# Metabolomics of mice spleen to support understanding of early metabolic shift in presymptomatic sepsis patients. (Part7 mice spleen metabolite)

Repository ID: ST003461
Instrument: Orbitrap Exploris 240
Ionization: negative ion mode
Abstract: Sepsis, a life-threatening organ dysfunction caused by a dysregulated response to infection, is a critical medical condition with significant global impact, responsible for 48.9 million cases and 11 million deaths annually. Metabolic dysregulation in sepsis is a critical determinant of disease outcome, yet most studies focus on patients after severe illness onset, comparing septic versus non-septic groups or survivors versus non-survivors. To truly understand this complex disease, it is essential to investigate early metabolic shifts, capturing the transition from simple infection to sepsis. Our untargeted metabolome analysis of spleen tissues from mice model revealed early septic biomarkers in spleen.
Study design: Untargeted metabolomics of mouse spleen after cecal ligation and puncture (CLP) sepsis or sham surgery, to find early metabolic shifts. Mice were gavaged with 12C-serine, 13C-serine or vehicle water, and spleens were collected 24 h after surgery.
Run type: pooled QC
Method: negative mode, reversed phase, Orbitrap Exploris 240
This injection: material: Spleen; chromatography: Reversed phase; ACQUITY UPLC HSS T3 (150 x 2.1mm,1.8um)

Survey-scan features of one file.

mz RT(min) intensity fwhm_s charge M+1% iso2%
739.423 7.40 8.5e5 3 1 36 11
688.426 7.40 6.7e5 3 1 34 -
385.961 7.40 6.3e5 3 1 20 -
625.430 7.41 1.1e6 3 1 37 8
671.436 7.41 7.6e5 3 1 31 -
661.407 7.41 6.7e5 3 1 35 36
501.330 7.42 7.3e5 3 1 29 4
569.317 7.42 6.8e5 3 1 26 7
491.301 7.42 5.2e5 3 1 25 29
145.931 7.64 1.3e6 9 - - -
242.176 7.72 1.9e6 3 1 14 -
413.975 7.73 1.3e6 3 1 28 18
297.047 7.73 7.0e5 3 1 20 11
383.982 7.83 7.2e6 3 1 22 10
373.953 7.83 2.9e6 3 1 19 39
396.960 7.83 6.2e5 3 1 23 15
293.176 7.97 6.6e5 3 1 18 -
207.139 8.00 9.0e5 3 - - -
660.168 8.09 1.3e6 4 1 44 11
458.001 8.28 2.9e6 3 1 29 16
447.972 8.28 1.0e6 3 1 31 47
472.834 8.29 5.1e5 81 - - -
125.873 8.35 1.3e6 34 - - -
211.918 8.36 1.3e6 63 - - -
145.931 8.37 2.5e6 68 - - -
235.926 8.37 2.4e6 72 - - -
135.902 8.37 2.3e6 65 1 3 -
225.897 8.37 2.1e6 65 1 4 -
177.957 8.37 8.1e5 69 - - -
167.928 8.37 6.8e5 57 - - -
221.947 8.38 1.6e6 72 - - -
224.896 8.50 5.0e5 57 - - -
217.866 8.51 9.1e5 57 1 4 19
265.148 8.52 3.5e6 3 1 13 4
125.873 8.52 1.5e6 11 - - -
215.869 8.52 1.4e6 57 - - -
127.870 8.52 9.5e5 56 1 3 16
206.973 8.54 9.8e5 65 1 7 -
297.153 8.58 2.0e6 8 1 19 5
137.899 8.60 7.5e5 65 - - -
125.873 8.68 1.3e6 12 - - -
227.894 8.69 6.9e5 65 - - -
556.228 8.80 2.1e6 5 1 57 13
536.171 8.80 5.4e5 5 1 46 51
411.305 8.81 2.7e7 3 1 25 4
457.311 8.81 2.4e7 4 1 29 5
112.986 8.81 5.0e6 10 1 3 -
823.618 8.81 3.4e6 3 1 57 17
525.299 8.81 2.9e6 3 1 29 5
68.996 8.81 2.4e6 8 - - -
479.293 8.81 2.2e6 4 1 26 5
447.282 8.81 1.6e6 3 1 31 29
474.301 8.81 1.6e6 3 1 25 5
845.600 8.81 1.2e6 3 1 56 -
202.079 8.81 1.1e6 4 1 14 -
511.230 8.81 1.1e6 4 1 25 10
876.530 8.81 7.0e5 3 1 76 19
547.281 8.81 6.9e5 5 1 29 -
723.482 8.81 6.0e5 3 1 53 -
540.234 8.81 5.9e5 4 1 33 13
625.223 8.81 5.7e5 4 1 36 31
470.288 8.81 5.7e5 3 1 24 -
546.199 8.83 9.0e5 6 - - -
309.174 8.85 2.7e6 3 1 15 -
135.902 8.93 2.2e6 9 - - -
532.020 8.94 1.7e6 3 1 41 24
521.991 8.94 7.2e5 3 1 37 53
311.169 8.96 3.9e6 7 1 19 4
353.200 9.07 2.0e6 3 1 18 4
436.132 9.08 9.0e5 4 1 21 35
446.161 9.08 8.1e5 4 1 24 -
472.109 9.08 5.4e5 4 1 20 60
421.227 9.18 3.6e6 4 1 20 3
125.873 9.18 1.5e6 37 - - -
397.227 9.19 9.8e5 4 1 20 -
100.934 9.27 2.8e6 56 - - -
398.072 9.27 7.7e5 3 1 19 64
441.253 9.28 7.6e5 4 1 25 -
293.179 9.42 1.7e6 4 1 15 3
325.184 9.45 4.4e6 7 1 19 4
337.206 9.95 6.5e5 4 1 18 -
339.200 10.04 1.9e6 7 1 20 4
68.996 10.25 1.2e6 9 - - -
135.902 10.26 2.6e6 85 - - -
125.873 10.26 1.5e6 78 - - -
68.996 10.45 1.2e6 8 - - -
135.902 10.62 2.8e6 24 - - -
127.870 10.76 1.0e6 226 - - -
135.902 10.86 2.6e6 7 - - -
100.934 10.94 3.0e6 158 - - -
135.902 10.95 2.9e6 68 - - -
125.873 11.37 1.4e6 5 - - -
112.986 11.38 2.4e6 5 - - -
125.873 11.44 1.6e6 16 - - -
112.986 11.51 2.6e6 19 - - -
125.873 11.73 1.5e6 12 - - -
145.931 11.74 3.3e6 226 - - -
125.873 11.94 1.5e6 7 - - -
112.986 11.96 2.5e6 17 - - -
68.996 12.01 1.2e6 101 - - -
